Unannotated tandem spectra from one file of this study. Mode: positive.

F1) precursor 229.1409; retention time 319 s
Weak, <5%	229.170
Very strong, >50%	229.141

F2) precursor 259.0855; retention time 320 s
Strong, 20-50%	98.975, 82.887, 254.103, 164.123, 87.866, 136.057, 182.048, 178.820, 90.983, 179.050
Very strong, >50%	116.986, 134.997

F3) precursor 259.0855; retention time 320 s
Strong, 20-50%	98.975, 82.887, 254.103, 164.123, 87.866, 136.057, 182.048, 178.820, 90.983, 179.050
Very strong, >50%	116.986, 134.997

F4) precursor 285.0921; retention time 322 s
Weak, <5%	104.992, 138.028, 152.032, 171.042, 116.875, 89.912
Medium, 5-20%	120.966
Very strong, >50%	285.092

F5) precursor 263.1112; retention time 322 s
Weak, <5%	234.922, 104.993
Medium, 5-20%	218.105, 189.107
Very strong, >50%	263.111

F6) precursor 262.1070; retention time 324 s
Weak, <5%	188.103
Medium, 5-20%	218.104, 174.083, 160.095
Very strong, >50%	189.106

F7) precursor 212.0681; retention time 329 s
Weak, <5%	205.110, 90.948, 154.965, 94.964, 105.105, 105.029
Medium, 5-20%	116.986, 156.962, 93.956, 98.976, 138.990, 136.974, 91.940, 106.964, 170.980, 166.985, 75.945, 118.964, 134.997, 108.980, 92.948, 122.959, 76.953
Strong, 20-50%	104.948, 102.968, 120.979
Very strong, >50%	152.969, 134.959

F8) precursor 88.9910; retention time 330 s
Medium, 5-20%	88.991
Very strong, >50%	89.060

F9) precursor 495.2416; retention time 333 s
Weak, <5%	437.232, 225.132, 288.890, 316.392, 390.263, 98.071, 117.865, 114.105
Medium, 5-20%	195.066, 437.201, 196.069
Very strong, >50%	495.242

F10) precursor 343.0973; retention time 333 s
Weak, <5%	319.735, 311.072, 291.034, 128.838, 321.269, 89.027
Very strong, >50%	343.098

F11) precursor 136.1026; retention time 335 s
Weak, <5%	91.054, 99.979, 108.081
Very strong, >50%	136.103

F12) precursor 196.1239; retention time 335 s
Weak, <5%	153.007, 90.948, 137.109, 133.966
Medium, 5-20%	117.989, 99.979, 136.000
Strong, 20-50%	98.975, 116.986, 134.997
Very strong, >50%	135.097, 136.103
